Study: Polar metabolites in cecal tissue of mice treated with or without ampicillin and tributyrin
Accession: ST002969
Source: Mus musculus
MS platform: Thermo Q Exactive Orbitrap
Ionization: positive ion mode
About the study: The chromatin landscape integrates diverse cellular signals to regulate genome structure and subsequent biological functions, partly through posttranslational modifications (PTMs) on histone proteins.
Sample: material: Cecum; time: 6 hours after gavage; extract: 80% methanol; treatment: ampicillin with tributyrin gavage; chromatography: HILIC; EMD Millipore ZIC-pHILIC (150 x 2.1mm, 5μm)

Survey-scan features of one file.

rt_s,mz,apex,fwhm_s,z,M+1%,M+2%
171,528.310,3.2e6,9,1,25,-
171,464.313,3.0e6,9,1,23,-
171,542.324,2.9e6,7,1,28,-
171,546.356,2.8e6,9,1,38,-
171,508.376,2.5e6,9,1,35,-
171,530.323,2.3e6,7,1,21,-
171,442.353,2.2e6,9,1,24,-
171,540.366,2.0e6,9,1,30,-
171,531.309,2.0e6,11,1,34,-
171,552.402,1.9e6,11,1,36,-
171,538.386,1.8e6,11,1,28,-
171,444.369,1.7e6,9,1,24,-
171,518.322,1.6e6,7,-,-,-
171,510.392,1.6e6,9,-,-,-
171,440.337,1.4e6,9,1,36,-
171,548.372,1.2e6,9,1,49,-
171,452.277,1.1e6,7,-,-,-
171,550.278,1.0e6,9,1,27,-
171,468.368,8.9e5,7,-,-,-
171,470.384,8.5e5,7,-,-,-
171,478.330,8.2e5,7,-,-,-
171,666.433,7.8e5,7,1,36,-
173,151.096,8.6e6,7,1,6,-
173,198.053,2.9e6,14,1,4,-
173,181.026,2.5e6,20,1,4,-
173,168.123,2.4e6,7,1,5,-
173,350.117,1.4e6,7,1,16,4
173,244.191,8.3e5,7,1,12,-
173,344.279,7.7e5,7,1,22,-
173,533.325,4.4e7,9,1,29,3
173,480.278,2.7e7,9,1,27,2
173,516.299,2.1e7,9,1,28,2
173,498.288,1.5e7,9,1,28,3
173,482.324,1.2e7,9,1,27,5
173,462.267,8.2e6,9,1,27,-
173,454.292,5.4e6,9,1,26,-
173,468.308,4.0e6,9,1,29,-
173,515.315,2.4e6,9,-,-,-
173,512.335,1.7e6,7,1,27,-
173,556.297,1.3e6,9,-,-,-
173,440.314,1.1e6,7,-,-,-
173,554.324,8.4e5,9,-,-,-
173,494.361,8.3e5,12,-,-,-
173,468.345,8.0e5,9,1,34,-
175,260.186,2.4e6,7,1,13,-
175,239.139,8.2e5,9,1,15,-
175,731.605,1.6e6,31,1,47,-
175,608.464,1.4e6,23,1,35,-
175,526.313,1.3e6,9,1,28,-
175,546.321,8.1e5,9,-,-,-
177,813.682,9.5e5,18,1,49,-
180,171.113,1.8e6,26,1,8,-
180,134.081,8.6e5,38,-,-,-
182,104.070,2.9e6,37,1,4,-
182,212.095,2.4e6,33,-,-,-
187,88.076,1.3e6,110,1,5,-
198,114.066,1.3e6,201,-,-,-
206,167.093,1.7e6,88,-,-,-
217,271.060,1.7e6,18,1,16,2
217,86.096,1.3e6,215,-,-,-
248,272.131,1.1e6,18,1,15,4
249,627.534,2.0e6,33,1,45,13
254,255.065,2.9e6,22,1,16,-
254,599.503,1.0e6,33,1,43,-
260,575.503,9.6e5,33,-,-,-
263,836.542,1.7e6,37,1,53,-
271,812.543,1.3e6,35,-,-,-
283,426.358,9.5e5,18,1,29,-
285,104.107,1.5e6,97,-,-,-
285,424.342,1.1e6,13,1,27,-
285,202.180,9.0e5,18,1,12,-
285,464.283,1.6e6,13,1,31,-
285,517.331,1.4e6,11,1,19,-
285,568.340,1.1e6,13,1,35,-
287,400.342,3.9e6,9,1,25,3
287,398.326,8.2e5,9,1,26,-
287,524.371,6.5e7,13,1,28,5
287,544.339,4.2e6,11,1,28,-
287,520.311,1.6e6,11,1,33,-
287,556.330,1.5e6,11,1,41,-
287,546.356,9.6e5,13,1,30,-
289,123.055,3.0e7,9,1,7,-
289,372.311,1.8e6,7,1,23,3
289,244.191,1.4e6,9,1,13,-
289,236.095,1.1e6,7,1,9,4
289,496.339,1.9e8,9,1,26,5
289,520.339,2.2e7,11,1,29,-
289,522.355,1.6e7,11,1,28,-
289,510.355,3.8e6,11,1,29,3
289,531.309,2.4e6,11,1,31,-
289,638.346,2.3e6,5,1,28,-
289,480.344,1.7e6,11,1,25,-
289,542.324,1.0e6,11,1,29,-
289,508.376,9.9e5,9,1,28,-
290,350.117,2.2e6,9,1,17,4
290,241.204,9.4e5,14,2,35,-
290,218.085,7.8e5,7,1,8,-
291,502.292,2.1e7,7,1,27,3
291,480.307,1.4e7,9,1,28,-
291,482.324,8.5e6,9,1,26,5
